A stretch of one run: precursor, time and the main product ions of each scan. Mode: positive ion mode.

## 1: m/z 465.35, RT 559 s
#m/e,Relative
333.148,53
337.285,53
361.272,65
377.316,75
389.416,85
391.208,209
401.249,50
403.330,141
405.228,401
407.323,49
419.403,56
421.355,313
429.266,85
433.263,999
435.293,52
437.255,66
447.296,731
465.347,44

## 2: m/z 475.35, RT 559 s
#m/e,Relative
347.259,69
362.358,215
363.415,56
387.355,64
399.319,61
401.298,119
411.350,40
413.301,145
415.368,136
425.310,44
431.267,380
432.383,47
439.410,107
443.253,774
444.387,72
445.423,47
457.335,999
458.411,171

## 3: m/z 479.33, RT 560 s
#m/e,Relative
351.227,56
377.279,50
391.288,116
403.333,83
405.257,156
417.336,123
419.221,232
421.318,45
429.191,45
433.258,46
435.310,262
443.339,65
447.255,999
448.349,65
449.317,61
451.385,58
461.284,582
462.333,72

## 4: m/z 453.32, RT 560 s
#m/e,Relative
321.794,49
335.249,52
337.358,74
341.319,59
349.345,89
351.173,51
361.290,74
365.214,95
379.304,264
391.338,77
393.333,521
409.338,195
417.393,71
421.239,999
422.281,49
425.286,92
435.300,926
436.216,89

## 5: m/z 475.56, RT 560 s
#m/e,Relative
347.262,59
361.398,52
362.325,226
363.399,54
387.290,57
399.366,47
401.343,98
413.373,114
415.337,172
416.304,45
425.368,44
431.323,315
432.410,47
439.432,69
443.236,694
444.298,131
457.383,999
458.417,192

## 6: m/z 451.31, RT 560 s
#m/e,Relative
321.213,46
323.236,50
347.313,62
351.264,60
363.370,64
375.221,103
377.367,252
389.292,140
391.267,424
392.224,56
406.707,72
407.335,323
419.206,999
420.269,133
421.338,67
423.348,90
433.301,662
434.339,107

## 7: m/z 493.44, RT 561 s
#m/e,Relative
335.315,48
365.362,54
389.231,70
405.275,88
417.342,60
419.254,162
429.194,58
431.252,152
433.350,290
434.268,66
443.322,51
447.358,51
449.291,304
457.294,62
461.296,999
462.358,104
475.299,546
476.367,106

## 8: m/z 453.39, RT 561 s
#m/e,Relative
209.241,40
322.209,148
340.331,40
365.270,56
379.257,111
380.295,52
391.261,43
393.181,167
394.248,70
409.433,126
410.252,58
417.203,47
421.258,552
422.262,197
423.278,47
425.228,37
435.376,999
436.284,121

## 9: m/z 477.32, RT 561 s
#m/e,Relative
349.277,66
375.292,54
389.300,101
401.330,82
403.201,148
415.392,181
417.247,190
418.351,51
419.404,50
431.374,44
433.338,333
441.266,93
445.258,999
446.300,66
447.333,48
449.225,44
459.267,607
460.295,92

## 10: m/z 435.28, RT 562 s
#m/e,Relative
303.220,76
307.289,86
317.323,74
347.260,120
359.282,108
361.220,169
373.329,141
375.254,337
389.247,92
391.372,383
392.340,106
399.186,65
403.223,999
404.220,313
405.282,68
407.389,78
417.280,696
418.371,126

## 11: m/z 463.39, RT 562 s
#m/e,Relative
335.276,63
361.271,50
375.295,118
387.260,98
389.296,154
399.190,56
401.276,112
403.381,215
405.311,59
413.125,51
419.279,315
427.193,71
431.204,999
432.150,90
433.378,74
435.394,52
445.236,705
446.239,52

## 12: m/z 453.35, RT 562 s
#m/e,Relative
228.277,70
322.364,228
325.174,72
351.032,87
365.233,83
377.120,62
379.176,208
380.341,82
391.295,109
393.281,427
394.340,111
409.199,213
410.315,88
421.254,789
422.262,219
426.258,62
435.366,999
436.358,185

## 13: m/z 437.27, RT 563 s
#m/e,Relative
309.187,56
323.189,37
333.291,38
349.220,70
361.245,52
363.293,121
373.260,42
375.248,156
377.222,208
387.241,57
391.239,73
393.354,208
401.369,69
405.205,999
406.290,106
409.174,44
419.321,622
420.393,116

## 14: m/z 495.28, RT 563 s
#m/e,Relative
363.271,84
367.329,50
391.302,84
407.222,119
419.293,65
421.374,205
433.383,95
435.236,331
449.308,66
450.820,67
451.451,231
459.313,90
463.239,999
465.283,51
467.331,63
476.512,101
477.368,595
478.519,52

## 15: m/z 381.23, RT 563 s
#m/e,Relative
262.983,77
277.216,63
293.261,154
303.221,82
307.227,275
311.101,60
319.303,120
321.206,438
322.281,82
331.160,107
335.295,184
337.279,173
343.036,61
345.216,95
349.235,999
353.343,205
363.275,591
364.335,99

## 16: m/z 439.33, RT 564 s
#m/e,Relative
311.292,59
337.320,57
351.260,94
363.356,54
365.233,151
377.334,98
379.341,334
380.344,98
381.319,57
389.147,52
393.264,54
395.255,190
396.368,56
403.071,103
407.212,999
408.227,165
421.227,626
422.337,142

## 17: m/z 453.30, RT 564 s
#m/e,Relative
209.233,57
322.327,142
340.245,72
349.152,67
365.356,67
377.378,69
379.324,200
389.299,51
391.312,129
393.260,357
409.263,202
417.421,99
421.274,832
422.277,100
423.407,65
425.254,63
435.315,999
436.324,74

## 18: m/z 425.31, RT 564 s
#m/e,Relative
297.307,46
321.232,63
337.277,69
349.316,51
351.200,213
361.322,48
363.357,96
365.216,362
367.337,46
375.295,59
379.266,59
381.319,186
389.289,95
393.229,999
395.308,47
397.367,65
407.286,654
408.448,61

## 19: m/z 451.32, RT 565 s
#m/e,Relative
289.162,45
319.195,60
331.253,54
363.265,84
375.315,96
377.294,219
389.282,132
391.274,336
392.380,150
393.301,59
407.293,188
408.317,75
419.228,999
420.254,233
421.187,67
423.403,78
433.246,535
434.296,147

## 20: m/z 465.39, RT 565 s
#m/e,Relative
337.270,74
361.220,65
363.287,74
377.281,69
389.326,74
391.222,175
403.308,160
405.309,281
407.354,66
415.370,89
419.188,64
421.326,322
429.231,103
433.251,999
435.254,100
437.285,60
447.246,616
448.303,66

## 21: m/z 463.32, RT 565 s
#m/e,Relative
333.220,47
335.217,57
359.300,60
361.339,74
373.234,52
375.184,129
387.387,62
389.142,175
401.442,176
403.161,270
405.318,56
417.365,63
419.249,400
427.465,65
431.226,999
435.293,81
445.274,694
446.323,52

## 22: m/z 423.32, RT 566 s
#m/e,Relative
319.196,50
335.358,49
347.396,59
349.339,113
359.270,51
361.225,105
363.251,196
364.273,39
373.232,73
377.248,60
379.275,205
387.332,77
391.205,999
392.199,63
393.262,44
395.314,42
405.290,617
406.323,84

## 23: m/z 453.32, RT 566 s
#m/e,Relative
209.151,78
322.310,96
325.188,70
363.361,67
365.386,76
377.346,63
379.306,283
391.383,74
393.147,355
394.314,83
407.284,63
409.332,295
417.308,69
421.231,878
422.403,119
423.378,60
435.326,999
436.445,132

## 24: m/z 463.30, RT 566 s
#m/e,Relative
331.252,52
335.209,67
349.244,45
359.123,54
361.370,70
375.179,93
387.238,79
389.239,154
401.362,152
403.178,270
417.206,69
419.292,367
427.316,69
431.290,999
433.419,58
435.336,46
445.281,646
446.455,45

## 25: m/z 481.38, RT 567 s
#m/e,Relative
353.315,66
375.324,45
377.257,66
391.287,45
393.426,66
405.224,114
407.317,173
419.317,147
421.268,275
423.404,52
431.259,54
435.212,58
437.393,293
445.416,85
449.300,999
451.451,62
463.369,517
464.495,60

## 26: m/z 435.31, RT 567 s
#m/e,Relative
307.292,53
331.326,70
333.175,72
347.237,123
359.342,73
361.252,180
373.268,223
375.184,316
376.338,68
377.194,87
389.257,87
391.220,442
399.322,70
403.198,999
404.210,90
405.301,55
417.215,620
418.328,122

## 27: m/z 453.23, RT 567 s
#m/e,Relative
209.079,53
322.387,166
349.346,61
365.372,46
379.283,112
389.256,45
391.293,40
393.321,218
394.407,66
403.216,51
409.228,117
417.420,59
421.176,626
422.293,40
425.345,46
434.471,49
435.385,999
436.326,52

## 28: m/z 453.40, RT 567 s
#m/e,Relative
209.230,25
322.330,148
325.155,26
365.298,41
377.315,35
379.335,80
389.281,25
391.295,51
393.265,132
403.309,37
407.260,32
409.284,87
417.248,48
421.256,518
422.275,42
425.299,31
435.396,999
436.272,51

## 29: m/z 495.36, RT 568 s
#m/e,Relative
351.207,42
363.186,64
367.367,42
391.342,57
393.320,55
395.250,50
407.369,68
419.289,94
421.275,215
433.315,96
435.344,389
437.293,44
445.321,59
449.371,44
451.355,241
459.386,85
463.254,999
477.269,611

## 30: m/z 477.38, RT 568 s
#m/e,Relative
349.341,75
373.296,104
389.219,117
401.340,60
403.239,137
415.258,165
417.262,262
418.341,88
427.316,55
431.234,94
433.325,412
441.271,128
445.248,999
446.279,77
447.423,75
449.375,87
459.291,880
460.414,112

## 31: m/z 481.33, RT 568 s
#m/e,Relative
353.323,49
363.334,47
377.241,69
391.212,44
393.316,55
405.400,49
407.362,181
417.283,68
419.250,119
421.269,331
431.240,85
435.317,63
437.314,232
445.368,81
449.275,999
451.291,56
453.212,53
463.287,554

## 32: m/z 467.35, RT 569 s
#m/e,Relative
325.149,52
335.238,51
339.249,64
351.327,50
363.358,74
365.287,51
379.190,91
391.249,72
393.351,222
405.264,149
407.223,412
417.352,48
421.254,58
423.314,216
431.343,81
435.240,999
436.445,48
449.253,652

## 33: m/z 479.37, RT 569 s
#m/e,Relative
333.161,59
351.304,57
375.332,69
377.371,50
391.185,96
403.404,50
405.314,190
417.363,96
419.201,261
421.259,53
433.230,61
435.229,340
443.393,73
447.301,999
448.288,50
451.178,47
461.295,614
462.294,57

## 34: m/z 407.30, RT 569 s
#m/e,Relative
305.222,55
319.369,91
331.250,61
333.217,206
343.277,57
345.378,77
347.212,375
348.289,82
361.324,97
363.389,183
371.209,57
372.386,60
375.258,999
376.263,153
377.186,79
379.269,66
389.254,517
390.454,208

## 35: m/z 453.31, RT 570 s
#m/e,Relative
209.170,69
322.317,112
340.267,41
349.257,46
363.263,38
365.370,43
379.317,163
391.284,47
393.262,218
394.321,63
407.360,55
409.294,166
410.216,56
421.248,555
422.383,150
425.222,38
435.361,999
436.284,120

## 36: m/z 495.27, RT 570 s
#m/e,Relative
363.286,43
367.258,52
391.293,77
395.257,43
405.297,35
407.320,97
419.078,85
421.247,243
433.265,112
435.243,392
437.348,44
445.276,50
449.371,38
451.365,240
459.336,120
463.291,999
467.326,41
477.293,517

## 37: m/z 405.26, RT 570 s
#m/e,Relative
317.191,80
329.213,83
331.184,114
341.330,50
343.095,109
345.176,233
346.273,52
347.393,50
355.160,91
359.283,61
361.328,327
369.200,80
373.212,999
374.289,88
375.380,59
377.257,93
387.269,664
388.298,92

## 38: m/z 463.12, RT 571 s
#m/e,Relative
335.185,65
359.334,59
375.326,119
387.239,101
388.670,87
389.302,198
401.401,214
403.298,302
417.230,74
418.498,80
419.281,442
427.250,95
430.473,229
431.354,999
433.365,61
435.278,75
444.251,172
445.341,855

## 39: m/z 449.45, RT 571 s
#m/e,Relative
321.195,95
347.214,56
361.346,104
373.041,80
375.352,131
385.207,58
387.305,160
389.275,215
390.281,72
399.216,62
405.299,320
406.231,61
413.314,86
417.257,999
418.281,188
419.233,66
431.230,669
432.313,190

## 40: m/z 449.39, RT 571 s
#m/e,Relative
362.239,79
373.381,100
375.245,260
376.297,128
387.288,208
388.440,99
389.355,315
390.322,168
391.350,86
405.304,393
406.282,187
413.464,83
417.294,999
418.290,424
419.429,109
421.297,80
431.263,684
432.259,446

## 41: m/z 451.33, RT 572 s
#m/e,Relative
277.291,64
337.227,63
347.213,76
363.188,90
375.222,108
377.300,155
378.177,80
389.258,115
391.244,494
392.250,150
405.388,78
407.262,339
415.176,85
419.218,999
420.309,349
423.347,112
433.279,651
434.366,229

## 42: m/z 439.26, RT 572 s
#m/e,Relative
321.273,57
351.365,89
363.334,99
365.282,171
366.278,49
375.361,70
377.349,108
379.241,234
389.289,65
393.224,91
395.313,180
403.311,99
407.243,999
408.260,135
411.250,54
421.255,549
422.342,135
423.466,52

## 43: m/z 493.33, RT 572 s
#m/e,Relative
361.277,50
365.243,64
389.191,60
403.405,43
405.290,101
417.361,78
419.239,162
431.267,164
433.296,272
435.322,41
443.344,47
447.289,43
449.311,338
457.356,88
461.255,999
463.351,59
475.285,593
476.361,54

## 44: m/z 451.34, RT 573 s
#m/e,Relative
323.310,57
347.321,58
349.265,54
363.313,95
375.257,71
377.217,176
387.207,55
389.197,148
391.251,343
401.224,74
405.192,64
407.303,295
415.293,72
418.655,91
419.271,999
420.320,75
433.264,706
434.258,80

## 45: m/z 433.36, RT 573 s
#m/e,Relative
305.217,69
331.335,69
345.349,88
359.223,174
360.270,75
371.239,106
373.314,237
374.341,139
383.292,75
387.269,110
389.274,373
390.278,98
401.217,999
402.277,332
403.272,86
405.244,93
415.247,638
416.399,298

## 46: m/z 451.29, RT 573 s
#m/e,Relative
319.187,62
321.225,67
323.300,73
337.284,55
363.304,114
375.333,74
377.194,260
389.293,103
391.342,331
392.341,110
405.196,96
407.320,278
415.206,112
419.189,999
420.279,186
421.409,78
433.362,642
434.339,127

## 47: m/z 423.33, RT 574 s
#m/e,Relative
321.329,42
331.310,44
335.232,87
347.327,76
349.132,201
359.176,95
361.170,140
363.283,306
364.344,63
373.223,96
377.283,94
379.362,238
387.200,93
391.263,999
392.310,141
395.232,49
405.233,737
406.312,126

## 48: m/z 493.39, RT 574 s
#m/e,Relative
365.249,59
389.263,52
405.254,81
417.389,103
419.299,148
431.275,150
433.309,257
443.274,53
447.326,64
449.295,332
457.268,77
460.488,151
461.307,999
462.287,78
463.351,58
474.337,121
475.278,670
476.388,70

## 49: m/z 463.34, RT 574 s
#m/e,Relative
335.214,61
349.322,48
359.278,71
375.275,66
377.381,38
387.223,45
389.303,175
401.302,133
403.366,260
405.381,41
413.406,44
417.257,55
418.511,40
419.372,322
431.222,999
433.328,47
435.346,53
445.387,555

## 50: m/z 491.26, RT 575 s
#m/e,Relative
363.372,72
387.337,64
389.270,54
403.423,103
415.259,82
417.383,180
429.255,180
431.248,348
433.348,61
441.280,54
445.319,55
447.383,479
455.362,99
459.370,999
461.376,63
463.364,72
472.445,71
473.334,674

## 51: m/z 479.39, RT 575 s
#m/e,Relative
321.259,48
333.344,50
351.248,68
375.188,85
389.359,47
391.309,104
403.394,64
405.316,163
417.263,163
419.249,263
420.299,61
433.146,48
435.262,299
443.337,63
447.244,999
448.379,121
461.305,641
462.389,93

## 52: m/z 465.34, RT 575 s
#m/e,Relative
337.320,64
345.281,44
349.054,45
361.212,61
377.362,115
389.306,67
391.293,181
403.276,176
405.192,285
406.348,48
415.242,95
419.272,63
421.364,375
429.296,64
433.251,999
434.227,68
447.265,640
448.334,67

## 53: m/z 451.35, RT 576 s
#m/e,Relative
347.235,87
363.192,115
377.258,212
378.160,117
389.248,105
391.321,437
392.217,170
393.297,101
401.798,114
406.256,82
407.364,270
408.373,155
415.414,84
419.238,999
420.298,457
421.421,108
433.335,654
434.343,324

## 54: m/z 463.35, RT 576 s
#m/e,Relative
317.296,63
335.271,58
359.245,54
375.314,89
387.348,59
389.343,196
401.307,142
403.228,303
413.354,64
417.395,58
419.318,367
427.312,95
431.317,999
432.250,59
433.304,91
435.383,64
445.267,736
446.316,63

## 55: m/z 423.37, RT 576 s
#m/e,Relative
307.186,87
319.171,93
335.215,109
347.401,108
349.327,278
361.400,174
363.312,337
364.271,118
365.285,97
379.352,293
380.250,94
387.317,112
391.237,999
392.362,580
393.212,80
395.338,73
405.287,626
406.355,246

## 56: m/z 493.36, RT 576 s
#m/e,Relative
361.343,53
365.266,57
389.180,72
391.351,49
405.279,71
417.346,85
419.250,192
420.324,47
431.371,141
433.228,336
435.355,46
447.365,54
449.295,311
457.406,73
461.249,999
463.321,49
475.280,560
476.409,50

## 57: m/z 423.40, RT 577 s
#m/e,Relative
296.312,70
319.355,62
321.282,77
335.237,105
349.330,163
359.246,62
361.339,132
363.270,400
364.249,147
377.318,98
379.226,262
380.351,80
388.344,77
391.222,999
392.339,356
395.350,107
405.192,562
406.272,216

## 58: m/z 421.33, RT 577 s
#m/e,Relative
303.070,57
317.124,82
318.389,59
319.310,67
321.262,79
333.079,103
345.316,111
347.331,201
359.381,100
361.208,366
363.220,88
375.225,99
377.258,479
389.178,999
390.258,192
393.259,139
403.307,637
404.286,112

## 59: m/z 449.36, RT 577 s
#m/e,Relative
321.254,72
347.274,56
361.214,113
373.353,90
375.287,149
385.312,62
387.279,157
389.288,232
399.302,70
403.307,57
405.277,379
406.366,54
413.299,128
417.231,999
418.267,135
419.337,81
431.274,788
432.332,146

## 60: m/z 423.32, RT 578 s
#m/e,Relative
331.353,60
335.332,141
347.183,90
349.297,132
361.311,131
363.311,306
364.329,135
365.326,80
373.377,88
377.252,69
379.271,316
380.360,71
387.267,105
391.256,999
392.355,438
393.437,88
405.247,759
406.321,199

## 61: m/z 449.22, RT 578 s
#m/e,Relative
303.233,80
345.302,97
347.249,86
359.294,78
361.304,164
373.275,95
375.266,219
387.322,152
389.128,337
390.234,88
403.190,107
405.273,436
417.340,999
418.381,93
421.342,112
430.354,84
431.283,667
432.236,111

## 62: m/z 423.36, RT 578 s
#m/e,Relative
319.264,94
335.210,128
348.707,121
350.383,104
361.213,164
363.110,608
364.294,187
365.319,82
373.240,127
375.106,80
377.335,133
379.217,366
387.343,116
391.245,999
392.376,452
395.453,75
405.330,694
406.359,308

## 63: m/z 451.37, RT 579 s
#m/e,Relative
323.181,82
333.270,64
347.259,91
363.305,122
377.301,301
389.342,99
391.245,329
392.312,78
393.288,60
401.378,60
406.325,75
407.389,357
408.330,69
419.302,999
420.334,278
423.293,86
433.291,561
434.348,161

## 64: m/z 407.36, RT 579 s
#m/e,Relative
319.326,97
331.271,88
333.204,111
334.237,131
343.326,64
345.317,65
347.229,180
348.302,118
361.258,72
363.268,315
364.258,108
371.291,104
375.210,999
376.268,381
377.311,95
378.672,87
389.243,698
390.313,330

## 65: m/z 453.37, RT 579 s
#m/e,Relative
209.255,36
322.296,152
349.326,29
379.185,75
389.212,27
391.236,51
393.234,130
394.333,32
403.217,57
407.169,28
409.308,92
417.307,46
421.213,480
422.282,81
423.282,31
425.261,32
435.374,999
436.250,80

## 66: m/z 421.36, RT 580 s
#m/e,Relative
291.204,65
293.223,73
305.340,71
315.133,70
319.295,68
333.324,72
345.227,76
347.327,269
359.326,140
361.254,373
362.360,77
377.344,345
385.307,64
389.229,999
390.305,86
393.343,68
403.270,623
404.213,153

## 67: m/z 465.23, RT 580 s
#m/e,Relative
335.209,41
349.159,37
361.212,54
363.316,68
375.237,39
377.234,114
391.230,222
401.352,43
403.342,166
405.201,353
415.355,53
419.186,85
421.310,301
429.310,58
433.284,999
435.424,70
437.306,68
447.290,549

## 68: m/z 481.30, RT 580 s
#m/e,Relative
335.102,66
349.183,51
377.236,53
379.279,61
393.405,108
405.254,62
407.174,193
417.206,81
419.384,112
421.263,495
431.334,54
435.284,64
437.269,324
445.218,71
449.251,999
450.320,70
451.417,57
463.258,572

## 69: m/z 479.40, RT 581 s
#m/e,Relative
333.208,58
351.192,54
375.167,62
377.406,73
391.335,96
403.227,76
405.221,184
415.224,46
417.308,184
419.184,292
429.236,52
433.214,76
435.238,325
443.312,78
447.226,999
449.372,67
451.278,58
461.294,659

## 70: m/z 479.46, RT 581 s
#m/e,Relative
321.346,69
333.331,61
351.344,54
375.251,83
391.358,122
403.392,85
405.253,202
417.296,153
419.244,348
420.376,52
429.306,63
433.282,68
435.315,371
443.372,75
447.338,999
448.348,87
449.435,88
461.289,727

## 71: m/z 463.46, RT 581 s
#m/e,Relative
303.218,41
335.212,50
359.268,48
375.217,95
387.364,90
389.292,180
401.222,124
403.263,271
413.314,54
417.273,48
419.348,355
427.219,90
431.239,999
432.427,81
433.410,46
435.348,46
445.329,573
446.398,65

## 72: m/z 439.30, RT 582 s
#m/e,Relative
311.246,62
337.319,54
351.346,77
363.312,63
365.175,168
375.202,55
377.248,130
379.146,385
389.280,63
393.321,76
395.266,233
403.222,90
407.212,999
408.314,130
409.285,62
411.234,62
421.288,728
422.275,122

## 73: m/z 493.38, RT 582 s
#m/e,Relative
335.375,58
379.176,52
389.306,83
391.214,57
405.226,117
417.234,90
419.367,204
431.378,162
433.313,276
443.372,67
447.386,61
449.363,287
457.290,71
461.255,999
462.343,53
463.262,49
475.261,633
476.445,79

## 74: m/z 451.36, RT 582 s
#m/e,Relative
347.280,105
349.234,110
363.323,113
375.366,73
377.325,284
387.178,63
389.197,153
391.307,429
401.180,59
405.225,69
406.397,71
407.360,339
415.347,101
419.227,999
420.235,130
421.302,82
433.282,654
434.328,94

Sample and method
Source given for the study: uncultured eukaryote
Instrument: LTQ XL
Preparation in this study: Seawater dissolved organic matter extracted on PPL resin, eluted with methanol; LTQ XL mass spectrometry.
Extract: PPL resin solid-phase extraction, methanol eluate
Setting: pier seawater
Method: LTQ XL
Material: marine dissolved organic matter from seawater
Title: SIO Pierwater Marine DOM extract by PPL Resin
Tags: Marine DOM
